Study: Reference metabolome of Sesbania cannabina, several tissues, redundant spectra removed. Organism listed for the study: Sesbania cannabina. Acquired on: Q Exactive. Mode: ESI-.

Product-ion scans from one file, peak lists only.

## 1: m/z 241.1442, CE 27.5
* 57.0332: 2
* 70.0959: 3
* 83.0489: 5
* 95.0492: 2
* 97.0647: 12
* 111.0804: 10
* 163.1120: 3
* 165.1277: 100
* 166.1309: 8
* 184.0015: 4
* 197.1540: 13
* 209.1178: 7
* 241.1435: 5

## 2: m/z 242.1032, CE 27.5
* 59.0125: 4
* 71.0126: 8
* 88.0392: 100
* 114.0184: 7
* 115.0026: 15
* 127.0756: 8
* 132.0293: 61
* 183.1024: 2
* 198.1128: 4
* 201.1125: 2
* 242.1032: 19

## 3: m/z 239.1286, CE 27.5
* 57.0333: 63
* 59.0125: 8
* 69.0333: 4
* 83.0490: 2
* 96.9587: 4
* 107.0491: 2
* 109.0647: 15
* 123.0805: 60
* 124.0840: 2
* 125.0962: 9
* 135.0806: 17
* 151.1120: 11
* 177.1274: 3
* 179.1074: 3
* 195.1386: 100
* 196.1421: 9
* 223.0277: 4
* 239.1285: 26

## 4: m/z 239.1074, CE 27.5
* 59.0125: 3
* 123.0443: 5
* 133.0285: 100
* 134.0317: 5
* 223.0762: 2
* 224.0838: 3
* 239.1075: 43

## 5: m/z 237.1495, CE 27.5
* 57.0333: 8
* 59.0126: 94
* 69.0333: 31
* 71.0126: 8
* 83.0487: 2
* 85.0285: 2
* 93.0701: 2
* 97.0647: 71
* 101.0232: 6
* 118.0278: 2
* 121.0278: 2
* 121.0650: 2
* 121.1014: 13
* 123.0078: 4
* 123.0806: 83
* 124.0839: 6
* 139.0754: 12
* 147.1172: 20
* 167.0702: 11
* 175.1489: 14
* 179.1069: 7
* 193.1593: 5
* 209.1547: 2
* 219.1387: 10
* 237.1494: 100

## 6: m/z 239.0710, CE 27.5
* 59.0125: 1
* 65.0018: 1
* 65.0383: 1
* 91.0177: 32
* 92.0209: 1
* 108.0206: 2
* 109.0284: 6
* 135.0078: 19
* 136.0112: 1
* 148.0157: 6
* 153.0184: 14
* 167.0849: 2
* 169.0653: 1
* 179.0551: 1
* 180.0060: 2
* 193.0656: 1
* 195.0812: 4
* 195.1386: 2
* 197.0602: 16
* 198.0638: 1
* 223.0281: 1
* 239.0709: 100

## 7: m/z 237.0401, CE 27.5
* 71.0126: 22
* 115.0026: 9
* 121.0285: 100
* 122.0318: 5

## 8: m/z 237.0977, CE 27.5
* 55.0178: 8
* 57.0333: 9
* 58.0046: 3
* 59.0126: 58
* 71.0126: 100
* 72.9919: 7
* 73.0282: 36
* 75.0074: 4
* 83.0126: 18
* 85.0283: 58
* 87.0076: 9
* 89.0233: 15
* 94.0714: 4
* 95.0127: 9
* 99.0078: 12
* 101.0233: 86
* 113.0233: 36
* 122.0600: 3
* 129.0181: 3
* 143.0340: 5
* 159.0291: 8
* 161.0447: 27
* 237.0975: 10

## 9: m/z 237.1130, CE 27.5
* 57.0332: 77
* 58.0366: 2
* 107.0490: 7
* 123.0805: 100
* 124.0838: 4
* 135.0806: 13
* 193.1226: 8
* 237.1125: 5

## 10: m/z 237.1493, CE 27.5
* 57.0333: 24
* 59.0125: 8
* 71.0126: 1
* 83.0490: 4
* 85.0283: 1
* 85.0644: 1
* 97.0650: 1
* 101.0232: 1
* 109.0647: 2
* 118.0287: 1
* 123.0806: 2
* 139.1125: 1
* 141.0914: 1
* 149.0962: 1
* 161.0445: 1
* 167.1071: 4
* 168.1107: 1
* 177.1277: 1
* 179.1073: 4
* 193.1584: 3
* 195.1385: 5
* 209.1535: 1
* 219.1393: 1
* 237.1493: 100

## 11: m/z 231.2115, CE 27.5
* 59.0124: 4
* 79.9932: 3
* 172.9568: 3
* 231.2114: 100

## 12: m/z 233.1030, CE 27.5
* 59.0125: 2
* 74.9894: 6
* 93.0002: 6
* 134.9930: 9
* 136.9723: 4
* 149.0087: 73
* 150.0084: 5
* 161.0631: 5
* 217.0717: 100
* 218.0731: 11
* 233.1031: 83

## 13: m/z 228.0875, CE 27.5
* 69.9616: 4
* 71.0126: 6
* 88.0392: 100
* 112.0756: 2
* 113.0597: 8
* 114.0186: 7
* 115.0027: 14
* 132.0293: 89
* 133.0323: 2
* 228.0873: 11

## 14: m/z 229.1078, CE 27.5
* 71.0125: 9
* 84.0204: 6
* 95.0491: 2
* 97.0647: 38
* 107.0490: 4
* 125.0598: 100
* 126.0631: 6

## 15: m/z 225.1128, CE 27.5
* 59.0125: 100
* 97.0645: 3
* 147.0809: 3
* 225.1127: 18

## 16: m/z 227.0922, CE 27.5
* 57.0333: 5
* 71.0445: 4
* 71.0483: 3
* 83.0126: 3
* 84.0202: 3
* 85.0281: 14
* 95.0491: 5
* 97.0648: 23
* 98.0359: 4
* 107.0490: 7
* 111.0075: 7
* 111.0803: 9
* 121.0648: 5
* 123.0442: 22
* 125.0593: 5
* 129.0184: 21
* 135.0805: 3
* 137.0597: 3
* 139.0755: 89
* 140.0792: 3
* 149.0599: 29
* 153.0912: 4
* 167.0706: 100
* 168.0734: 8
* 181.0860: 4
* 183.1380: 13
* 209.0817: 9
* 227.0920: 19

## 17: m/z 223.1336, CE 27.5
* 59.0125: 100
* 223.1335: 12

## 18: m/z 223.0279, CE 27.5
* 59.9659: 1
* 74.9895: 13
* 75.9608: 1
* 93.0001: 14
* 149.0087: 14
* 150.0083: 1
* 150.9878: 1
* 206.9965: 6
* 207.9973: 1
* 208.0370: 1
* 223.0279: 100

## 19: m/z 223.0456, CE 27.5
* 57.0332: 21
* 58.0808: 5
* 59.0125: 22
* 68.9507: 5
* 68.9970: 5
* 71.0126: 39
* 72.9917: 18
* 73.0283: 8
* 75.0076: 21
* 83.0126: 12
* 84.0205: 8
* 85.0283: 100
* 87.0076: 18
* 89.0234: 12
* 96.9589: 5
* 99.0076: 8
* 101.0233: 15
* 103.0027: 11
* 111.0077: 44
* 125.0232: 7
* 129.0184: 34
* 129.8291: 5
* 143.0350: 5
* 147.0295: 10
* 149.0448: 7
* 165.0396: 10
* 205.0352: 30
* 223.0467: 23

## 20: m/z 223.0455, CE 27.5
* 55.0176: 6
* 57.0332: 21
* 59.0124: 17
* 68.9969: 3
* 71.0126: 19
* 72.9918: 6
* 73.0284: 8
* 75.0076: 9
* 83.0125: 16
* 84.0205: 3
* 85.0283: 100
* 87.0075: 6
* 92.9998: 4
* 99.0078: 6
* 101.0234: 15
* 111.0077: 39
* 112.0111: 3
* 119.0492: 9
* 129.0184: 29
* 147.0289: 6
* 161.0443: 6
* 179.0714: 4
* 181.0502: 4
* 193.0133: 8
* 205.0347: 22
* 206.0377: 3
* 208.0362: 4
* 223.0457: 18

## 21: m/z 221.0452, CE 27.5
* 55.0176: 13
* 59.0126: 5
* 74.0234: 4
* 115.0545: 2
* 119.0492: 2
* 131.0492: 11
* 133.0649: 100
* 134.0683: 6
* 159.0442: 14
* 177.0552: 3
* 179.1063: 2
* 190.9974: 3
* 203.0346: 3
* 206.0214: 3
* 221.0441: 5

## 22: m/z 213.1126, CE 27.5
* 151.1119: 12
* 169.1226: 100
* 170.1261: 8
* 213.1127: 10

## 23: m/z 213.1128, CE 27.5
* 57.0333: 6
* 59.0125: 2
* 83.0491: 2
* 111.0805: 16
* 123.0805: 56
* 124.0840: 3
* 125.0961: 6
* 137.0963: 11
* 139.1119: 79
* 140.1154: 6
* 151.1120: 13
* 167.1068: 2
* 169.1226: 8
* 213.1127: 100

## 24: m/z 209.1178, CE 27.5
* 121.0284: 18
* 122.0319: 1
* 124.0391: 1
* 181.1242: 1
* 191.1064: 1
* 209.1177: 100

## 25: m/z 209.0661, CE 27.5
* 55.0176: 3
* 57.0332: 28
* 59.0126: 23
* 68.9968: 2
* 71.0126: 26
* 72.9918: 7
* 73.0282: 3
* 75.0076: 5
* 83.0126: 6
* 84.0204: 8
* 85.0282: 100
* 86.0315: 2
* 87.0075: 30
* 89.0232: 9
* 96.9588: 3
* 97.0284: 2
* 99.0077: 5
* 101.0231: 5
* 103.0024: 2
* 111.0076: 10
* 115.0025: 2
* 129.0184: 38
* 133.0132: 5
* 141.0183: 3
* 142.9977: 2
* 159.0290: 6
* 191.0189: 7
* 209.0662: 51

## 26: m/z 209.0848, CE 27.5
* 79.9560: 5
* 96.9589: 100
* 121.0285: 19
* 209.0847: 59

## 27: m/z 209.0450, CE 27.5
* 72.9918: 12
* 85.0282: 4
* 94.0651: 5
* 119.0491: 3
* 121.0285: 100
* 122.0317: 5
* 135.0440: 3
* 147.0442: 10
* 191.0343: 27
* 192.0382: 3
* 209.0452: 18

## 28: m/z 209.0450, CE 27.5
* 85.0284: 3
* 121.0285: 100
* 122.0319: 6
* 209.0450: 9

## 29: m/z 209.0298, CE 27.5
* 55.0175: 2
* 57.0333: 16
* 59.0125: 16
* 68.9968: 2
* 71.0125: 29
* 72.9918: 8
* 75.0075: 6
* 83.0126: 3
* 84.0204: 4
* 85.0283: 100
* 86.0314: 3
* 87.0075: 8
* 89.0232: 10
* 111.0077: 6
* 115.0026: 2
* 129.0183: 11
* 133.0133: 9
* 142.9977: 4
* 147.0292: 3
* 173.0084: 2
* 191.0191: 14
* 209.0297: 15

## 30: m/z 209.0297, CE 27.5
* 55.0176: 2
* 57.0333: 16
* 59.0125: 15
* 68.9969: 2
* 71.0126: 30
* 72.9918: 9
* 75.0075: 7
* 83.0125: 4
* 84.0204: 4
* 85.0283: 100
* 86.0315: 3
* 87.0075: 6
* 89.0232: 7
* 103.0027: 2
* 111.0075: 5
* 115.0025: 3
* 129.0184: 11
* 133.0133: 10
* 147.0296: 4
* 191.0190: 20
* 209.0298: 18
